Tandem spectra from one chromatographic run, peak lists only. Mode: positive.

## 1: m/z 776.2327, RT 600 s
{"productMz": [73.048,147.068,149.044,167.057,223.064,224.068,225.045,266.999,281.052,282.051,285.009,286.012,297.084,299.063,300.064,301.062,341.017,342.020,343.019,355.070,356.072,357.069,359.030,360.029,361.028,371.102,372.103,373.099,374.093,415.040,429.089,430.087,431.090,445.120,447.117,503.107], "intensity": [40,36,78,49,235,69,103,65,146,63,160,44,72,333,104,69,209,44,45,999,282,163,308,119,45,311,118,100,29,62,172,85,76,96,31,47]}

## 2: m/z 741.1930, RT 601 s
{"productMz": [73.048,147.066,149.046,150.047,167.056,207.036,221.085,223.065,225.043,227.041,239.097,267.001,281.051,282.052,283.046,285.010,299.062,300.062,301.062,302.063,326.969,341.018,342.021,343.018,344.979,355.071,356.075,357.071,359.030,360.027,361.026,415.036,416.038,417.037,429.090,504.106], "intensity": [162,180,348,72,184,56,235,56,240,66,266,55,547,209,70,112,999,291,181,47,109,272,80,56,115,190,54,55,633,139,78,349,119,58,153,66]}

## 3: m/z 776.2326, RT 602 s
{"productMz": [147.064,149.044,167.058,207.032,223.064,224.063,225.044,239.089,267.001,281.050,282.051,285.012,286.012,297.082,299.064,300.064,301.062,341.019,343.015,355.071,356.071,357.068,358.066,359.030,360.027,361.030,371.100,372.106,373.089,415.037,429.091,430.090,431.090,445.116,446.127,587.541], "intensity": [42,34,76,47,267,79,50,30,85,141,68,229,69,70,310,111,56,90,47,999,349,162,38,341,91,38,260,95,38,62,163,85,59,31,28,27]}

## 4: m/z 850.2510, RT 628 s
{"productMz": [73.048,149.046,167.057,221.086,223.064,224.064,225.043,267.000,281.052,282.056,283.050,285.010,286.009,297.085,299.062,300.063,301.061,341.019,342.017,355.070,356.071,357.068,358.070,359.030,360.029,361.026,371.101,372.101,373.094,415.041,429.090,430.090,431.085,445.121,446.121,503.104], "intensity": [46,46,44,32,173,68,90,91,120,29,28,162,52,121,301,87,69,108,46,999,301,221,43,269,93,61,335,129,92,45,216,128,50,96,57,42]}

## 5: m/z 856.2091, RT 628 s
{"productMz": [167.059,190.905,223.066,224.066,225.052,268.999,281.052,283.046,285.009,286.014,287.010,297.081,299.068,300.064,301.061,341.017,343.018,355.070,356.073,357.069,358.070,359.029,359.063,360.028,361.027,362.027,371.104,372.102,373.100,374.103,429.088,430.083,431.090,432.091,447.116,856.209], "intensity": [50,34,102,70,51,42,49,46,78,57,55,42,146,90,69,92,70,326,257,325,167,84,56,129,141,49,135,57,96,48,69,36,117,46,46,999]}

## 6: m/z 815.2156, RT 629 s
{"productMz": [73.047,149.044,167.056,207.035,221.083,222.083,225.043,239.095,240.092,241.093,266.998,281.049,282.049,283.051,285.008,286.016,299.062,300.061,301.061,341.020,343.008,344.974,355.069,356.070,357.065,359.031,360.029,361.027,373.076,415.037,416.035,418.996,429.089,489.055,503.102], "intensity": [55,237,78,59,294,48,108,281,38,61,60,278,97,72,125,50,563,168,58,118,53,74,999,413,180,254,66,39,42,169,57,66,124,48,46]}

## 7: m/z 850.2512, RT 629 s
{"productMz": [73.048,149.045,167.056,207.035,223.066,224.068,225.045,239.096,266.999,281.051,282.049,285.011,286.009,287.007,297.084,299.063,300.064,341.019,342.018,343.013,355.069,356.068,357.070,358.068,359.029,360.033,361.028,371.103,372.103,373.092,415.036,429.089,430.094,431.088,445.119,446.126], "intensity": [54,71,45,46,252,55,90,43,69,152,49,158,40,36,61,363,83,164,81,37,999,310,180,38,375,83,64,258,118,78,46,195,93,45,66,68]}

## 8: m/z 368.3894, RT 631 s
{"productMz": [284.301,368.386], "intensity": [53,999]}

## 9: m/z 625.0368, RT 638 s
{"productMz": [393.971,455.989,475.995,477.989,540.007,558.017,622.029,623.032], "intensity": [25,20,29,47,119,41,999,179]}

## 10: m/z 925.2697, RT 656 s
{"productMz": [149.046,221.087,223.064,225.042,239.093,266.999,281.051,282.051,285.011,286.009,297.084,299.063,300.065,341.019,342.020,355.071,356.072,357.068,358.070,359.028,360.029,361.029,371.101,372.103,373.092,415.040,429.088,430.089,431.090,432.090,445.120,446.119,447.115,503.107,922.009,923.011], "intensity": [58,50,182,52,34,63,106,35,157,50,104,298,97,200,47,999,335,219,46,278,78,63,514,160,77,39,391,96,107,42,164,64,62,44,213,79]}

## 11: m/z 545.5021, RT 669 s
{"productMz": [80.950,543.326,543.389,545.510], "intensity": [342,362,563,999]}

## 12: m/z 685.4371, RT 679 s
{"productMz": [685.271,685.438], "intensity": [7,999]}

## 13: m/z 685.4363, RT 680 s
{"productMz": [685.436], "intensity": [999]}

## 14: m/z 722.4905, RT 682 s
{"productMz": [495.265,551.325,552.332,607.391,608.403,663.456,685.437,686.440,687.441,703.445], "intensity": [104,78,29,62,31,36,999,380,40,28]}

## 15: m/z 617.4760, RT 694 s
{"productMz": [158.965,331.948,351.957,393.972,455.986,475.997,477.987,540.007,558.014,559.517,560.524,561.527,615.575], "intensity": [23,24,33,38,26,23,88,128,67,999,317,64,74]}

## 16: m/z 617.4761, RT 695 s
{"productMz": [393.978,413.981,415.971,455.986,476.000,477.983,540.005,558.023,559.520,560.522,561.530,615.581], "intensity": [25,21,32,29,26,32,112,37,999,390,37,84]}

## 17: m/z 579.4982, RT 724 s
{"productMz": [90.978,216.924,226.950,577.397,579.495], "intensity": [71,109,45,53,999]}

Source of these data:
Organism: Acinonyx jubatus
Instrument: maXis
Treatment: diet transition phase 2
Material: feces
Extract: 50% methanol
Method: C18 UHPLC, maXis Q-TOF, positive mode
Study: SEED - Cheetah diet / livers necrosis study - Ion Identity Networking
